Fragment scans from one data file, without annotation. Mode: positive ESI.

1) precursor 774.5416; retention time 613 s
ProductMz, I
184.0735, 100

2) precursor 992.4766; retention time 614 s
ProductMz, I
202.9936, 6
325.1634, 6
490.8931, 6
496.0060, 7
597.2143, 7
613.9395, 7
633.3575, 7
701.1880, 7
774.5416, 100
886.2551, 8
894.4911, 26
921.4436, 8

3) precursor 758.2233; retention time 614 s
ProductMz, I
73.0470, 13
91.0578, 4
149.0452, 21
167.0551, 12
184.0737, 17
221.0840, 8
225.0445, 8
239.0952, 31
281.0514, 25
295.8394, 4
299.0623, 100
339.2899, 20
340.2947, 17
341.0188, 9
355.0694, 26
359.0290, 57
367.3224, 7
368.3244, 14
415.0367, 28
429.0883, 27
503.1037, 5

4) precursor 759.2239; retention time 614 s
ProductMz, I
73.0469, 7
75.1013, 7
133.9937, 7
149.0454, 30
167.0560, 9
178.8047, 6
184.0744, 36
221.0857, 10
225.0426, 11
228.0112, 7
239.0957, 16
240.0959, 8
281.0524, 16
282.0513, 8
299.0620, 100
300.0612, 54
339.2877, 9
355.0710, 9
359.0288, 16
360.0306, 17
415.0366, 25
416.0385, 28
429.0894, 27
430.0888, 12
504.1070, 12

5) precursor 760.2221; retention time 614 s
ProductMz, I
149.0442, 4
167.0557, 4
184.0734, 100
239.0955, 4
281.0500, 5
299.0624, 21
300.0617, 6
301.0599, 5
359.0273, 5
361.0252, 5
417.0359, 6
619.5648, 27

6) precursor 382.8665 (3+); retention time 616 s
ProductMz, I
142.9482, 8
164.9302, 59
244.8962, 4
262.9068, 17
266.8785, 41
284.8891, 100
364.8559, 4

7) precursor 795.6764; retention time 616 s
ProductMz, I
184.0735, 100

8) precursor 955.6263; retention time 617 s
ProductMz, I
86.0963, 9
146.9819, 6
419.3499, 7
426.9855, 8
477.8233, 7
539.1312, 6
652.5998, 64
776.5959, 100
835.6660, 84

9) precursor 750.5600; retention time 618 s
ProductMz, I
88.1122, 100

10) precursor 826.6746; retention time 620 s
ProductMz, I
184.0734, 49
252.2693, 8
264.2685, 100
282.2796, 6
558.7150, 4
616.6019, 5
628.6021, 40
630.6199, 5
646.6088, 23

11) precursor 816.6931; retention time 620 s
ProductMz, I
184.0736, 100
185.0770, 7
186.0780, 5

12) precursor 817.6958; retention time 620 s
ProductMz, I
184.0735, 100
185.0770, 14

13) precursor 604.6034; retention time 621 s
ProductMz, I
83.0855, 5
121.1013, 7
135.1174, 6
220.0032, 4
364.3566, 28
586.5953, 100
604.6071, 79

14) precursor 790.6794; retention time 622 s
ProductMz, I
184.0735, 100
185.0770, 9
186.0778, 6

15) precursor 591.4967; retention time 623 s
ProductMz, I
57.8903, 6
98.1275, 6
160.8215, 6
216.2276, 7
293.7082, 8
310.8193, 7
333.2171, 7
485.7569, 7
591.4925, 100

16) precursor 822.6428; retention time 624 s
ProductMz, I
73.0719, 3
115.9098, 4
205.8242, 4
449.1753, 4
496.5533, 5
591.3654, 5
815.9227, 5
822.6433, 100

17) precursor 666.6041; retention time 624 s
ProductMz, I
126.9294, 75
164.9007, 87
218.7535, 100
326.6976, 97
393.7654, 85

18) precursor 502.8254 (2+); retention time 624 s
ProductMz, I
88.1122, 28
91.3742, 5
164.9298, 23
266.8781, 18
284.8886, 56
306.8701, 10
368.8260, 23
386.8376, 100
404.8477, 82

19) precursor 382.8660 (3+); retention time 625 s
ProductMz, I
142.9485, 8
164.9303, 70
244.8965, 6
262.9070, 17
266.8784, 44
284.8890, 100
364.8558, 5

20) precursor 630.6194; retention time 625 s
ProductMz, I
81.9123, 10
139.8411, 12
301.8458, 13
612.6110, 100
630.6132, 56

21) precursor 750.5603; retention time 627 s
ProductMz, I
88.1122, 100

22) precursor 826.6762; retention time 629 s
ProductMz, I
66.0060, 10
76.0034, 10
129.0282, 11
184.0736, 100
201.9824, 14
230.0577, 10
250.2524, 12
262.2523, 98
358.8159, 13
362.7775, 12
628.5984, 24
717.0502, 12

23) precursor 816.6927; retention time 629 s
ProductMz, I
184.0735, 100

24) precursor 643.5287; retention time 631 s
ProductMz, I
51.0062, 1
154.9875, 2
170.9632, 2
209.1193, 2
459.5370, 2
570.7183, 2
608.2539, 2
643.5279, 100

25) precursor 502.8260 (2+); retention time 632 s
ProductMz, I
88.1122, 16
164.9299, 22
266.8779, 15
284.8888, 54
306.8709, 10
368.8284, 20
386.8374, 100
404.8478, 75

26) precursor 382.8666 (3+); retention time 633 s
ProductMz, I
142.9482, 10
164.9302, 69
244.8964, 4
262.9070, 19
266.8785, 47
284.8892, 100
346.8445, 5
364.8549, 6

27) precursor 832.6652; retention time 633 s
ProductMz, I
59.0492, 5
84.9892, 4
184.0736, 11
219.1576, 5
375.3994, 5
520.7721, 6
535.2560, 5
832.6644, 100

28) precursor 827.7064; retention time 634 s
ProductMz, I
184.0735, 100

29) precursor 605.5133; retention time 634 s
ProductMz, I
78.8718, 5
146.0887, 5
254.2235, 5
264.2687, 22
265.2727, 9
573.5962, 6
605.5107, 100

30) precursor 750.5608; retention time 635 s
ProductMz, I
88.1122, 100

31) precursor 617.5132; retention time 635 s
ProductMz, I
71.9514, 9
92.0357, 12
107.0279, 10
107.0362, 9
110.1270, 9
183.0995, 10
219.2740, 12
617.5150, 100

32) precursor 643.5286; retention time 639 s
ProductMz, I
54.0017, 5
87.9913, 6
88.1125, 6
162.0278, 7
214.2567, 7
432.5298, 6
589.0656, 6
639.9833, 6
643.5273, 100

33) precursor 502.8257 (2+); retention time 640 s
ProductMz, I
88.1122, 16
91.3672, 11
164.9299, 20
266.8773, 16
284.8889, 56
306.8703, 14
368.8263, 22
386.8371, 100
404.8478, 73

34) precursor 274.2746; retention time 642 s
ProductMz, I
80.2925, 1
91.3740, 1
127.9457, 1
204.8495, 1
254.4775, 1
274.2742, 100

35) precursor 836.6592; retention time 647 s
ProductMz, I
66.0220, 4
79.0327, 4
103.0100, 4
184.0731, 7
238.7836, 5
338.8112, 6
366.9498, 6
408.4688, 5
836.6588, 100

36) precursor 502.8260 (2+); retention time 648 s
ProductMz, I
88.1120, 11
91.3668, 5
164.9300, 22
266.8783, 13
284.8889, 58
306.8704, 13
368.8269, 26
386.8373, 100
404.8481, 69

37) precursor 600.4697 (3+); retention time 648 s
ProductMz, I
133.0855, 22
177.1119, 6
221.1388, 5
284.8896, 6
295.3454, 5
382.8701, 4
386.8361, 39
403.3200, 4
404.8474, 100
415.2531, 43
433.1490, 5
600.4731, 9
1152.9657, 5

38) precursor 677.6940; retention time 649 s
ProductMz, I
57.9074, 4
137.0297, 5
166.1233, 10
180.1427, 5
184.1330, 7
238.7314, 5
240.8836, 5
242.2849, 8
270.3156, 6
331.1351, 6
407.3998, 9
408.3791, 6
435.4307, 11
451.5056, 6
665.6188, 6
677.6916, 100

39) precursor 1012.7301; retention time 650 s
ProductMz, I
74.9361, 3
79.0848, 3
121.8914, 3
123.9309, 3
188.9654, 4
549.7123, 4
648.3243, 4
850.6700, 7
957.9854, 4
1012.7285, 100

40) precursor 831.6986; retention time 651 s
ProductMz, I
184.0735, 100

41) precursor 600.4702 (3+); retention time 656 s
ProductMz, I
133.0856, 21
177.1122, 12
284.8867, 6
386.8376, 34
404.8473, 100
415.2546, 34
937.7419, 4
955.4119, 4
1022.2361, 4

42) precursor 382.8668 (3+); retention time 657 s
ProductMz, I
142.9484, 8
164.9302, 72
244.8958, 6
262.9073, 18
266.8784, 45
284.8891, 100
364.8556, 6

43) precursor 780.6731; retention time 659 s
ProductMz, I
64.0359, 4
79.9738, 4
120.9663, 5
164.0084, 11
253.1870, 5
264.2686, 100
309.2316, 4
407.4883, 5
423.0225, 6
495.7471, 5
736.7838, 6
780.6742, 6

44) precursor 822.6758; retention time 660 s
ProductMz, I
184.0734, 100

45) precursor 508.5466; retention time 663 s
ProductMz, I
76.0998, 2
95.0167, 2
161.9380, 2
508.5454, 100

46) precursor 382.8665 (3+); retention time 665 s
ProductMz, I
142.9481, 7
164.9301, 66
244.8959, 7
262.9070, 19
266.8784, 45
284.8889, 100
364.8567, 5

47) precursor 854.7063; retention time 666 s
ProductMz, I
68.0611, 8
109.8721, 8
184.0737, 100
264.2697, 46
292.3006, 44
408.0048, 10
458.7760, 11
526.4012, 10
656.6321, 39

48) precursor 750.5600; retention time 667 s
ProductMz, I
88.1122, 100
709.3749, 8

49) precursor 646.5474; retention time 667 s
ProductMz, I
97.9455, 4
441.2921, 25
470.2969, 4
646.5472, 100

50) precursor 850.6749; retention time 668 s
ProductMz, I
96.9427, 2
127.0584, 3
376.8124, 4
544.7786, 3
713.3813, 3
775.3750, 3
850.6752, 100

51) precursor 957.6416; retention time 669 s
ProductMz, I
74.8815, 6
155.0899, 6
337.2801, 7
466.2552, 7
654.6121, 77
669.4441, 7
778.6121, 100
830.5328, 7
837.6788, 92
950.2139, 8

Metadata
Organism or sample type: Homo sapiens
Instrument: Thermo Q Exactive Orbitrap
Genotype: wild type control
Material: prostate cancer cells
Extract: butanol-methanol 1:1
Strain: 22Rv1
Run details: chromatography: Reversed phase; Acquity CSH C18 (100 x 2.1mm, 1.7um); condition: 22rv1_CTL
Title: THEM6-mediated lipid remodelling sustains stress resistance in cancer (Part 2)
